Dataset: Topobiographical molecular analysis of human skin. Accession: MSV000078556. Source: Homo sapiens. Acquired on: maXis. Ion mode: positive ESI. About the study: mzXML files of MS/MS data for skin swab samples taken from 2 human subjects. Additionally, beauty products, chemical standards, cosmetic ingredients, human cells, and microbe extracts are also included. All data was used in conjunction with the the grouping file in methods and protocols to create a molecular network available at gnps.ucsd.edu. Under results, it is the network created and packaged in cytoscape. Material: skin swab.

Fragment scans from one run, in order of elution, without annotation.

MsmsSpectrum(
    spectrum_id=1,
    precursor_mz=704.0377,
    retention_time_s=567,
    mzs=[113.0589, 115.1106, 141.1716, 173.1517, 231.1973, 232.2012, 281.2452, 365.1357, 366.1378, 376.2338, 405.3359, 443.8346, 503.2885, 534.3892, 600.0995, 636.8718, 649.1577, 666.5460, 677.4307, 695.9655, 699.0326, 699.4667, 699.9879, 700.2747, 700.4945, 700.9813, 701.5341, 702.0383],
    intensities=[11, 27, 11, 18, 14, 11, 12, 100, 18, 12, 11, 11, 14, 12, 11, 11, 11, 11, 11, 13, 15, 15, 71, 11, 21, 44, 13, 12]
)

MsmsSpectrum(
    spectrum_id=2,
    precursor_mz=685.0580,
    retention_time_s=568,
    mzs=[115.1113, 117.0901, 118.0943, 173.1533, 174.1572, 175.1329, 214.1543, 231.1946, 232.1997, 233.1753, 234.1776, 269.7195, 270.2201, 272.1993, 289.2366, 298.7397, 299.2417, 301.2155, 309.2255, 327.7611, 328.2670, 347.2803, 349.2572, 356.7817, 414.8234, 415.3287, 501.8905, 683.5130],
    intensities=[44, 41, 10, 100, 10, 24, 9, 46, 11, 35, 12, 47, 26, 15, 35, 60, 18, 21, 9, 19, 13, 13, 14, 18, 15, 15, 15, 11]
)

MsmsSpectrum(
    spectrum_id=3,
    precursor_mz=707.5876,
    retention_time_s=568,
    mzs=[115.1093, 117.0894, 173.1536, 233.1746, 273.2028, 280.1821, 281.2465, 283.2620, 289.2379, 349.2625, 365.1355, 366.1381, 368.9384, 458.7855, 699.0272, 703.9924, 704.4992, 704.6796, 704.9972, 705.4970, 705.6097, 705.9960],
    intensities=[10, 21, 21, 8, 7, 7, 8, 7, 8, 7, 79, 17, 7, 7, 7, 69, 100, 6, 49, 31, 9, 15]
)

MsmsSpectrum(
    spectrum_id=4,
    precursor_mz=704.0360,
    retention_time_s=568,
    mzs=[107.0916, 115.1114, 117.0912, 173.1518, 174.1550, 307.2638, 309.2828, 338.1060, 362.2707, 365.1358, 366.1409, 491.3327, 626.5130, 656.7881, 695.4964, 695.9817, 696.4769, 699.5018, 699.9907, 700.4948, 700.9956, 701.4748],
    intensities=[14, 33, 33, 29, 20, 14, 18, 14, 15, 100, 21, 14, 15, 14, 23, 21, 16, 23, 86, 84, 47, 15]
)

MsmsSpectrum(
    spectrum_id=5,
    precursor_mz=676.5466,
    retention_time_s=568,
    mzs=[115.1118, 117.0902, 157.1204, 173.1546, 174.1602, 175.1317, 204.1492, 205.1541, 207.1437, 231.1979, 232.1892, 233.1730, 269.1986, 289.2383, 291.2161, 327.2494, 337.1057, 338.1142, 347.2767, 349.2602, 365.1358, 465.3515, 503.3722, 581.4421, 673.9944, 674.4793, 674.5478, 674.9782],
    intensities=[17, 13, 13, 30, 10, 8, 11, 7, 8, 19, 10, 16, 8, 12, 14, 8, 31, 8, 11, 8, 100, 7, 10, 7, 17, 8, 8, 10]
)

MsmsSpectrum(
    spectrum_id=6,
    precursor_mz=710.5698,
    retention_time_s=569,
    mzs=[99.0833, 117.0904, 173.1529, 175.1341, 231.1926, 233.1763, 323.2891, 365.1362, 366.1376, 367.1381, 488.3317, 620.5259, 679.0045, 685.0204, 685.5427, 689.9431, 699.5257, 706.4772, 706.8029, 706.9761, 707.4756, 707.5465, 707.9832, 708.0477, 708.2109, 708.5472, 708.6904, 709.0487],
    intensities=[6, 6, 10, 6, 7, 5, 4, 20, 11, 4, 4, 4, 4, 5, 5, 4, 7, 5, 4, 19, 33, 76, 7, 100, 4, 44, 4, 17]
)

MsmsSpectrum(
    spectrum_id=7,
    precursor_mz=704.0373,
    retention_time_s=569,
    mzs=[115.1112, 117.0888, 173.1537, 231.1951, 251.1640, 365.1360, 366.1425, 695.4805, 695.9830, 699.0269, 699.5386, 699.9916, 700.4948, 700.8867, 700.9958, 701.4852, 701.5027, 702.0168],
    intensities=[22, 21, 34, 11, 15, 70, 16, 27, 11, 11, 13, 100, 50, 12, 28, 13, 13, 14]
)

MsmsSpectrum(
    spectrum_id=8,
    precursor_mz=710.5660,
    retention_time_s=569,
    mzs=[115.1098, 117.0903, 157.1180, 161.0928, 173.1540, 285.2653, 289.2369, 312.7472, 341.7682, 365.1347, 366.1402, 367.1373, 685.0176, 685.5197, 686.0441, 699.0330, 699.5349, 705.9367, 706.4740, 706.9738, 707.4791, 707.5467, 707.9702, 708.0484, 708.3045, 708.4821, 708.5523, 709.0519],
    intensities=[4, 6, 2, 3, 11, 2, 3, 2, 2, 22, 8, 4, 5, 3, 3, 6, 3, 2, 8, 18, 16, 100, 10, 90, 3, 4, 30, 18]
)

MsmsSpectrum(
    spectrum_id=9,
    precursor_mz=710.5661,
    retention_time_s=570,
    mzs=[115.1108, 173.1540, 174.1571, 231.1960, 233.1712, 278.2353, 365.1350, 366.1396, 367.1424, 685.0157, 685.5170, 699.0261, 699.5435, 706.4753, 706.9739, 707.4809, 707.5470, 707.7266, 707.8301, 707.9771, 708.0496, 708.2827, 708.3882, 708.4781, 708.5505, 708.9893, 709.0506],
    intensities=[6, 11, 3, 2, 4, 2, 10, 5, 3, 3, 3, 3, 2, 14, 15, 20, 95, 2, 2, 13, 100, 2, 4, 8, 38, 3, 27]
)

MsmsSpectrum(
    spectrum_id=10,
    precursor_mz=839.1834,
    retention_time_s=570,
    mzs=[97.1026, 115.1066, 117.0913, 129.0944, 157.1261, 173.1570, 175.1321, 184.1315, 206.1409, 364.8679, 368.2862, 429.2798, 473.1169, 502.9116, 526.3542, 621.3590, 660.4831, 697.9886, 698.4919, 698.9987, 764.5739, 771.4832, 774.9938, 834.4334, 835.9732, 836.5769, 837.2153, 837.2614],
    intensities=[43, 33, 100, 37, 42, 58, 33, 37, 47, 37, 37, 35, 37, 37, 35, 35, 35, 35, 55, 85, 35, 37, 37, 37, 42, 47, 37, 47]
)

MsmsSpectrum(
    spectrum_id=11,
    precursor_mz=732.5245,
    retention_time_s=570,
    mzs=[117.0916, 126.0941, 135.0852, 233.1718, 337.1106, 394.8142, 399.1836, 400.7820, 649.2900, 677.5090, 698.4875, 698.9877, 699.4891, 699.9824, 700.4966, 706.4897, 712.9783, 714.4728, 724.2737, 726.2816, 729.0593, 729.5521, 729.9886, 730.0377, 730.3755, 730.5287, 730.5665, 730.6414],
    intensities=[15, 11, 9, 16, 9, 9, 9, 9, 11, 9, 70, 100, 32, 20, 9, 9, 9, 9, 13, 9, 14, 15, 10, 13, 12, 14, 18, 10]
)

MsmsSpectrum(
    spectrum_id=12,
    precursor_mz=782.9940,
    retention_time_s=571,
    mzs=[159.1357, 200.8600, 214.1556, 273.1834, 285.8467, 297.2765, 305.0913, 354.1697, 365.1320, 409.3650, 483.9794, 503.3487, 615.4963, 652.8258, 698.4873, 698.9884, 699.4886, 699.9888, 700.5023, 710.0052, 740.9752, 765.1237, 779.5932, 780.2796, 780.5821, 780.6495, 780.7084, 781.2273],
    intensities=[6, 5, 10, 5, 5, 5, 5, 5, 7, 5, 5, 5, 6, 6, 100, 80, 39, 19, 7, 6, 7, 6, 5, 6, 5, 8, 6, 5]
)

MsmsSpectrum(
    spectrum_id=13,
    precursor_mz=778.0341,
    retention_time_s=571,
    mzs=[97.0967, 117.0897, 126.1365, 157.1206, 206.1066, 231.1936, 235.1402, 253.2024, 309.2273, 370.7971, 384.2786, 586.8439, 693.5288, 694.0370, 696.0081, 696.5133, 697.0107, 697.4987, 698.4870, 698.9880, 699.4892, 699.9863, 700.4869, 707.9671, 741.0007, 775.0470, 775.5555, 778.0248],
    intensities=[3, 6, 4, 6, 4, 3, 4, 4, 4, 3, 3, 3, 7, 6, 19, 8, 17, 4, 100, 51, 16, 12, 4, 4, 4, 4, 5, 7]
)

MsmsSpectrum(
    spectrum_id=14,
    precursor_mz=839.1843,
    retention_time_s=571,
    mzs=[115.0805, 115.1129, 117.0901, 170.0693, 173.1527, 174.1616, 175.1314, 176.1350, 184.8878, 203.1688, 233.1727, 269.2480, 309.2849, 310.2422, 347.2744, 506.2972, 698.4874, 698.9844, 706.9416, 755.4376, 786.4098, 830.4071, 836.1519, 836.2980, 836.5475, 837.1410, 837.3079, 837.6526],
    intensities=[35, 100, 91, 40, 100, 32, 37, 66, 35, 41, 35, 32, 51, 32, 38, 35, 87, 60, 38, 34, 34, 35, 37, 40, 51, 47, 38, 35]
)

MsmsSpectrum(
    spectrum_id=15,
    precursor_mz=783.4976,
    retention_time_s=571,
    mzs=[145.1180, 215.1636, 251.2386, 299.2475, 313.7152, 327.2320, 337.1035, 338.1088, 339.2812, 366.1338, 371.2033, 524.8002, 579.5225, 660.4426, 697.5215, 698.4865, 698.9886, 699.4868, 700.4973, 706.4659, 745.1559, 746.9697, 780.4277, 780.5983, 781.0951, 781.5130, 781.6240, 781.6949],
    intensities=[5, 6, 5, 5, 5, 5, 16, 7, 6, 5, 7, 5, 5, 5, 5, 90, 100, 40, 11, 9, 6, 5, 5, 5, 5, 6, 6, 8]
)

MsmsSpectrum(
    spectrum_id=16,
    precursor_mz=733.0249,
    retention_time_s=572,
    mzs=[210.1595, 216.1943, 223.1482, 298.7455, 307.2762, 308.2842, 359.0318, 365.1415, 423.8230, 540.3674, 541.4032, 687.9925, 698.4869, 698.9880, 699.1817, 699.4862, 699.9757, 700.4954, 700.9808, 712.9616, 712.9996, 713.9833, 720.2239, 723.9744, 730.5614, 730.8977, 731.0406, 731.2375],
    intensities=[9, 8, 8, 9, 8, 8, 9, 9, 8, 8, 10, 8, 100, 83, 10, 58, 14, 15, 8, 10, 11, 9, 10, 9, 15, 10, 9, 16]
)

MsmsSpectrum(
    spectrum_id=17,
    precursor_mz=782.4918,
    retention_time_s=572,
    mzs=[147.1054, 192.9393, 285.8200, 296.7557, 416.3091, 420.3062, 442.3077, 531.4158, 579.5333, 696.5082, 697.0280, 697.5267, 698.3934, 698.4864, 698.9894, 699.1939, 699.4913, 699.8895, 699.9882, 700.4913, 706.4711, 725.1571, 734.9554, 766.1032, 779.5880, 779.9093, 780.5891, 780.6649],
    intensities=[4, 4, 4, 5, 4, 4, 4, 4, 4, 8, 6, 4, 5, 100, 72, 4, 41, 5, 22, 9, 5, 5, 4, 4, 5, 7, 8, 4]
)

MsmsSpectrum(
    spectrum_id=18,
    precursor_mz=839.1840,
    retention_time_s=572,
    mzs=[107.9659, 115.1123, 117.0912, 173.1531, 231.1938, 232.1863, 233.1793, 251.1818, 255.2185, 297.0983, 302.6931, 349.2594, 354.2410, 438.2944, 446.3098, 540.4136, 587.4644, 601.4452, 627.9033, 676.4746, 698.4888, 698.9894, 699.4916, 771.7265, 809.9495, 831.1347, 836.5887, 837.4228],
    intensities=[31, 70, 90, 100, 46, 22, 54, 24, 24, 26, 24, 39, 26, 26, 23, 32, 67, 26, 23, 29, 67, 50, 49, 24, 24, 43, 47, 31]
)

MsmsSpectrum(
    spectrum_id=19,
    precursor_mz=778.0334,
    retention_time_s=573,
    mzs=[115.1115, 132.1094, 147.1030, 157.1257, 173.1574, 233.1769, 259.9057, 337.1038, 382.2625, 429.2764, 564.6528, 693.5315, 694.0233, 694.5308, 696.0055, 696.5070, 697.5112, 697.9993, 698.4854, 698.9868, 699.4886, 699.9833, 700.2072, 737.5070, 747.9806, 775.0526, 775.5590, 776.0723],
    intensities=[13, 7, 7, 9, 7, 16, 8, 8, 7, 9, 7, 15, 7, 18, 52, 31, 11, 15, 100, 59, 36, 9, 7, 12, 7, 12, 26, 12]
)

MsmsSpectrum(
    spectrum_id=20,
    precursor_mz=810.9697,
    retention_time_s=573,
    mzs=[115.1132, 117.0905, 160.1456, 173.1547, 175.1314, 231.1970, 261.7165, 269.7212, 281.9677, 297.2752, 328.2614, 365.2897, 369.2560, 387.2777, 424.8386, 655.4244, 694.0236, 696.5084, 698.4947, 698.9872, 699.4878, 728.4612, 740.9799, 776.5376, 801.0987, 801.5953, 805.6168, 808.4244],
    intensities=[41, 27, 16, 100, 32, 40, 16, 16, 16, 17, 19, 17, 24, 19, 16, 17, 19, 19, 67, 17, 23, 24, 28, 17, 20, 36, 17, 16]
)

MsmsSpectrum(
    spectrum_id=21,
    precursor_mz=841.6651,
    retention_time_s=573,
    mzs=[115.1124, 117.0891, 159.1403, 166.1279, 173.1523, 174.1352, 175.1322, 231.1980, 233.1736, 234.1824, 243.1799, 269.7242, 336.7660, 349.2603, 587.4648, 698.3717, 698.4764, 698.9912, 707.4590, 825.4750, 830.6292, 838.6373, 839.0143, 839.1381, 839.3044, 839.4254, 839.6410, 840.1409],
    intensities=[16, 12, 6, 4, 17, 4, 8, 10, 12, 6, 5, 5, 5, 6, 7, 5, 13, 5, 6, 4, 7, 84, 5, 100, 5, 5, 68, 25]
)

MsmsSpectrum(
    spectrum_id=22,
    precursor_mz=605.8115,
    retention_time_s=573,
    mzs=[117.0925, 159.1406, 214.1513, 233.1714, 243.1789, 269.7167, 272.1918, 328.2597, 336.7660, 337.1065, 343.8960, 361.9305, 366.2894, 388.2718, 405.3120, 427.3252, 429.2590, 460.3501, 510.3982, 598.1215, 598.4565, 598.7844, 599.1371, 600.4397, 601.4222, 601.7761, 603.7903, 604.1270],
    intensities=[23, 19, 19, 36, 21, 36, 32, 24, 19, 20, 21, 19, 19, 19, 22, 25, 23, 24, 19, 46, 42, 30, 22, 35, 21, 21, 100, 51]
)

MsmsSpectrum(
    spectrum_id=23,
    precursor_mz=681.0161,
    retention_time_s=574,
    mzs=[115.1118, 117.0907, 173.1530, 174.1556, 175.1319, 217.1809, 231.1951, 233.1748, 241.1987, 251.1852, 261.2019, 269.7180, 289.2389, 290.2381, 291.2144, 298.7430, 327.7582, 328.2598, 337.1051, 356.7840, 365.1351, 365.2824, 366.1418, 405.3111, 443.8427, 678.5042, 679.0153, 679.5057],
    intensities=[46, 31, 100, 20, 13, 15, 56, 19, 18, 12, 15, 41, 31, 15, 12, 28, 34, 13, 36, 23, 45, 14, 30, 13, 12, 79, 42, 29]
)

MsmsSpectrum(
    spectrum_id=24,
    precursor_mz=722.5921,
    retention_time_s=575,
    mzs=[77.9947, 115.1145, 116.1193, 124.0729, 173.1536, 177.1161, 217.1633, 231.1929, 233.1713, 299.2542, 337.1073, 385.7688, 410.2020, 447.2888, 496.2327, 561.7414, 613.2776, 688.5920, 698.4788, 705.4986, 708.4485, 714.0363, 714.5471, 715.8339, 717.0897, 717.7021, 719.8779, 720.5688],
    intensities=[46, 76, 52, 61, 76, 54, 48, 65, 65, 61, 59, 50, 48, 46, 46, 57, 61, 70, 63, 67, 52, 46, 46, 46, 46, 59, 87, 100]
)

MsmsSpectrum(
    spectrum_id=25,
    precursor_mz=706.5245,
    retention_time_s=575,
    mzs=[100.0893, 115.0729, 115.1098, 117.0919, 173.1539, 175.1329, 230.1519, 231.1949, 233.1785, 281.2493, 365.1360, 366.1367, 447.2656, 676.9915, 696.4819, 699.0346, 699.5369, 703.4966, 703.7414, 703.9954, 704.4967, 704.6123, 705.0020],
    intensities=[8, 10, 17, 19, 30, 11, 7, 8, 9, 14, 100, 12, 8, 8, 7, 9, 12, 9, 7, 89, 98, 15, 56]
)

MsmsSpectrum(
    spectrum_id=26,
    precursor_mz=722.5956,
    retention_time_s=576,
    mzs=[115.1125, 117.0903, 173.1539, 193.1421, 205.0976, 231.1920, 233.1735, 243.1772, 290.2470, 298.7560, 357.2861, 365.1379, 444.3423, 445.8271, 472.8693, 534.4131, 535.9861, 538.4561, 591.4433, 714.0278, 714.1865, 719.5198, 719.9843, 720.8735, 721.0768],
    intensities=[100, 62, 75, 37, 47, 50, 88, 42, 48, 43, 38, 63, 47, 37, 43, 38, 42, 37, 40, 50, 37, 38, 37, 65, 42]
)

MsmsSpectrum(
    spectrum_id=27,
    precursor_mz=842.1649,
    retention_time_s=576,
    mzs=[115.0754, 115.1121, 117.0902, 118.0936, 173.1534, 174.1597, 175.1317, 214.1529, 231.1954, 232.2024, 233.1761, 234.1780, 289.2318, 291.2164, 309.2276, 313.1956, 347.2765, 371.2360, 427.2888, 698.4833, 830.6155, 838.6379, 838.7574, 839.1398, 839.6399, 839.9147, 840.1429, 840.6439],
    intensities=[4, 10, 13, 9, 33, 6, 12, 4, 10, 4, 14, 4, 7, 5, 5, 5, 4, 4, 5, 5, 5, 64, 5, 100, 62, 5, 39, 12]
)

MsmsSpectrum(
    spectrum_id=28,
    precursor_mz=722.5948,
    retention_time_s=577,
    mzs=[115.1106, 117.0895, 173.1534, 174.1590, 175.1332, 185.1284, 195.1504, 203.1376, 231.1939, 234.1769, 270.2309, 290.2808, 301.2214, 307.2623, 325.3108, 328.2578, 338.1177, 369.2628, 391.1688, 429.2774, 714.0442, 714.5377, 719.4462, 719.8785, 720.2202, 720.5463, 720.6317],
    intensities=[74, 53, 37, 24, 41, 20, 19, 22, 100, 21, 19, 18, 22, 23, 22, 22, 19, 24, 19, 20, 62, 58, 20, 29, 29, 33, 28]
)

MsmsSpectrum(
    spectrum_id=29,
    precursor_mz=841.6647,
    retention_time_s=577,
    mzs=[101.0964, 115.1116, 117.0902, 157.1219, 173.1541, 175.1349, 176.1357, 227.1967, 231.1945, 232.2059, 233.1749, 234.1821, 283.2627, 291.2165, 312.2239, 327.7618, 369.2612, 427.3099, 445.3120, 795.5335, 830.6299, 831.1483, 838.6378, 839.0344, 839.1390, 839.6422, 839.9493, 840.1389],
    intensities=[3, 6, 17, 3, 24, 4, 2, 3, 10, 5, 7, 3, 3, 5, 3, 3, 2, 5, 2, 3, 2, 3, 96, 3, 100, 52, 2, 28]
)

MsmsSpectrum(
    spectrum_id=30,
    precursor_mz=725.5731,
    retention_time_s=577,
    mzs=[115.1117, 117.0919, 119.0843, 157.1248, 160.1406, 173.1553, 175.1325, 231.1939, 233.1715, 267.2715, 269.7186, 289.2283, 307.7419, 330.2456, 337.1042, 356.7809, 413.3250, 429.2869, 485.3437, 714.0381, 714.5421, 716.5056, 722.4840, 722.5532, 722.6859, 723.0533, 723.5586, 724.0573],
    intensities=[13, 6, 10, 3, 3, 5, 5, 4, 3, 3, 5, 4, 3, 3, 5, 3, 3, 3, 4, 6, 3, 4, 3, 86, 4, 100, 54, 21]
)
